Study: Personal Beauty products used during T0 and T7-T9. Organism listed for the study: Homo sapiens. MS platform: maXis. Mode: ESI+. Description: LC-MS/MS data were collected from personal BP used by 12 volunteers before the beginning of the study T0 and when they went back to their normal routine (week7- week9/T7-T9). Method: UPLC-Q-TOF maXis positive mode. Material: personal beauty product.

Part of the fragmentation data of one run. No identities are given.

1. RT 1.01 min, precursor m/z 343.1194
115.010:74 131.004:100 140.066:69 163.076:87 191.056:100 197.045:77 209.069:63 211.019:66 282.038:64 325.161:86

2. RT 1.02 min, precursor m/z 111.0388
77.999:53 87.001:52 88.025:45 88.044:12 96.006:11 99.011:100 99.041:14

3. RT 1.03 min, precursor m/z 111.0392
86.999:62 88.020:68 91.021:80 97.029:76 99.016:100 111.037:72

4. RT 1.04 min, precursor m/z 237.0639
85.107:58 133.018:54 133.088:55 157.996:47 173.043:47 191.059:57 208.030:49 209.037:51 219.051:100 237.065:99

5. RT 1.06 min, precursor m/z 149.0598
96.031:80 99.001:42 105.041:53 114.041:100 115.004:46 117.046:42 128.051:48 130.959:33 132.002:45 149.059:38

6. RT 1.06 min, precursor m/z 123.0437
79.018:53 87.990:45 91.020:17 95.083:58 97.025:100 100.033:41 109.037:50 111.039:28 123.042:34

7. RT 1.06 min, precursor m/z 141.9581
97.100:81 97.970:76 102.033:72 111.040:57 118.971:74 133.975:100 139.977:72

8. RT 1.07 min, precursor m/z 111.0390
87.004:68 91.965:58 96.008:79 97.026:100 99.011:91 101.101:13 105.012:71 108.016:82

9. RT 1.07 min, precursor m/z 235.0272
148.989:46 157.092:52 158.881:39 166.996:45 173.041:81 179.976:45 189.016:45 204.005:40 207.036:100 214.048:52

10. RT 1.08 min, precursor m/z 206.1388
84.963:30 93.058:20 95.046:21 116.040:20 131.029:29 154.074:49 163.943:25 186.952:26 188.129:18 206.141:100

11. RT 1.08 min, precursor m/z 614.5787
154.079:100 239.238:38 337.123:37 346.991:39 361.164:30 387.089:21 451.189:25 541.004:24 547.511:55 548.037:52

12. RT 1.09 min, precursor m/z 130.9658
113.962:100 114.106:37 115.078:37

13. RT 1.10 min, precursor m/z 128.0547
96.033:32 105.039:29 111.079:34 114.045:100

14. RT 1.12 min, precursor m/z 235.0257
128.962:17 130.982:20 146.871:23 191.058:33 191.181:18 205.017:22 207.030:100 209.066:19 219.056:22 235.026:31

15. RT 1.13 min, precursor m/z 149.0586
87.025:42 96.032:65 105.038:100 114.044:38 115.005:47 127.012:43 133.016:48 137.062:45 145.991:42 149.056:48

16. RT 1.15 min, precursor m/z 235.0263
130.977:65 135.947:32 147.120:36 148.994:36 154.070:28 154.981:33 207.029:100 208.033:30 219.052:87 224.948:32

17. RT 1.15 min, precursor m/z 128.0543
79.019:53 81.069:49 82.017:24 105.036:100 109.025:40 114.045:56 114.089:18 115.010:25

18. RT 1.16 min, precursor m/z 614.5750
154.075:100 156.087:46 209.063:38 311.962:24 378.188:27 479.176:18 503.119:33 547.544:69 557.033:26 559.160:35

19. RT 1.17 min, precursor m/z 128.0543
96.033:32 105.036:100 108.037:27 109.031:43 111.043:36 114.042:71 117.042:48

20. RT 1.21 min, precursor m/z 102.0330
79.016:100 88.022:70 97.026:83 100.037:41

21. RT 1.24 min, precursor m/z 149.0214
87.028:55 90.980:40 93.068:42 105.041:51 113.965:41 114.042:100 129.978:37 131.998:37 133.017:45 140.043:46

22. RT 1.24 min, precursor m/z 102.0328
88.023:100 91.027:41 97.027:34

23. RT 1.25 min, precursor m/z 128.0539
105.038:100 109.022:47 114.043:68 116.036:47 116.902:19 123.049:32

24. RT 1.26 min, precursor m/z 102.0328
79.029:64 84.958:60 88.020:100 97.026:61

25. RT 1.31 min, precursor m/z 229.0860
103.074:34 105.033:44 130.984:30 151.041:100 159.963:38 186.958:30 187.178:32 189.046:33 194.857:32 219.984:30

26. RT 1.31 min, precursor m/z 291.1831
133.065:35 157.085:46 157.115:39 158.105:51 159.112:28 161.059:100 163.035:30 179.069:43 226.139:28 251.065:28

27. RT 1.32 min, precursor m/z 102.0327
79.016:47 88.023:100 89.028:53 90.525:31 99.528:33

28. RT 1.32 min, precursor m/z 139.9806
84.958:26 93.037:31 98.956:21 102.963:34 111.037:30 116.978:26 117.969:24 121.028:33 134.973:19 139.982:100

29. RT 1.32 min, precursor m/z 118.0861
117.977:17 118.087:100

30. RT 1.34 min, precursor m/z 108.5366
86.508:26 96.012:34 97.513:22 98.496:22 98.512:100

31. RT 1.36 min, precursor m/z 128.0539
99.092:81 108.987:63 109.031:100

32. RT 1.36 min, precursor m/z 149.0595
96.032:68 105.039:46 114.048:75 116.036:19 121.031:56 126.053:42 129.960:33 149.058:100

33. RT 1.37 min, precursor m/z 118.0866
100.951:18 118.086:100

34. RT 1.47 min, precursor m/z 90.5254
79.017:47 88.021:100

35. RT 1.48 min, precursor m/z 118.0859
112.525:25 118.087:100

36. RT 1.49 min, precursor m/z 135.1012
77.060:100

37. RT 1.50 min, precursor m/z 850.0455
82.028:54 226.991:43 290.884:52 373.033:46 522.907:45 573.994:39 591.539:47 807.997:100 809.006:65 850.048:61

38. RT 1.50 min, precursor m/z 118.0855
117.923:27 118.085:100 118.183:4

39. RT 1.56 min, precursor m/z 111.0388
97.027:53 99.014:100 102.033:57

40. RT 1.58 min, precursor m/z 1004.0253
157.085:45 425.851:28 653.873:45 702.836:31 744.833:24 754.582:29 786.889:26 880.872:41 944.000:100 945.017:27

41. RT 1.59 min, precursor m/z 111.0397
78.000:100 88.020:93 100.031:96 106.033:76 109.035:96

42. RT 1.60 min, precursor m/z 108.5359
86.508:37 98.511:100 98.942:39 102.949:20

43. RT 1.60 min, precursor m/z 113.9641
91.021:97 94.045:100

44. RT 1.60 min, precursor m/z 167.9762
84.961:90 107.049:45 122.070:60 125.987:48 126.028:54 144.005:60 144.963:55 149.976:41 151.106:100 167.977:47

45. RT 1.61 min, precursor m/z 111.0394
87.000:49 88.022:100 90.006:46 91.945:43 92.949:33 99.011:46 99.029:6

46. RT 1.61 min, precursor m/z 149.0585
90.974:43 105.039:35 114.044:45 117.044:100 128.049:49 129.980:36 133.963:48 146.024:41 149.060:32

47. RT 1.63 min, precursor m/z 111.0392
78.001:83 87.006:82 88.023:72 92.876:32 94.004:78 96.009:74 99.011:100 102.035:65 106.031:59 109.018:74

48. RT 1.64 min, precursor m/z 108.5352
86.004:100 90.944:68 96.009:94 99.937:52

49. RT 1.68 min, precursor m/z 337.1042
125.002:5 125.048:8 151.093:18 168.033:29 235.132:12 264.958:16 270.903:13 315.946:14 337.106:100

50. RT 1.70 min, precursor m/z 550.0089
85.877:32 115.957:49 133.972:35 175.982:34 250.911:32 292.963:29 452.030:33 508.565:45 526.992:100 527.492:38

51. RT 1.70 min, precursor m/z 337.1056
209.955:21 211.945:28 243.035:17 258.983:19 275.087:31 278.086:17 295.175:24 314.147:20 335.334:18 337.103:100

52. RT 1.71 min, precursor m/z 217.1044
100.961:41 125.986:36 157.080:22 168.926:77 176.011:54 188.132:53 193.144:52 194.023:43 209.072:42 217.104:100

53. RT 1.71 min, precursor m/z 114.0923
113.023:27 113.080:28 113.964:25 114.027:23 114.092:100

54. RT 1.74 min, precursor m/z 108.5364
87.004:31 89.509:27 97.527:8 98.513:100 98.565:5 101.345:5

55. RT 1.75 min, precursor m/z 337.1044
121.066:29 165.167:23 219.059:28 254.051:27 277.039:24 293.177:24 319.276:33 321.094:25 333.843:20 337.105:100

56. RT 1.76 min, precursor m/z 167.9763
102.971:38 116.963:48 123.080:49 125.985:89 135.056:42 138.125:50 143.997:70 144.963:60 149.968:57 167.976:100

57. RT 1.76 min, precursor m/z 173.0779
144.962:52 150.018:42 157.045:45 161.018:72 173.080:100

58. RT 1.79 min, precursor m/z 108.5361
86.002:34 87.004:41 97.518:80 98.511:100 98.608:28 99.949:23

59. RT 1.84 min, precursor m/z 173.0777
109.103:42 142.033:15 149.940:42 150.011:40 154.964:44 158.006:48 173.079:100

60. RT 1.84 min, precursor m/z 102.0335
79.017:42 88.022:100 97.029:74 100.032:31
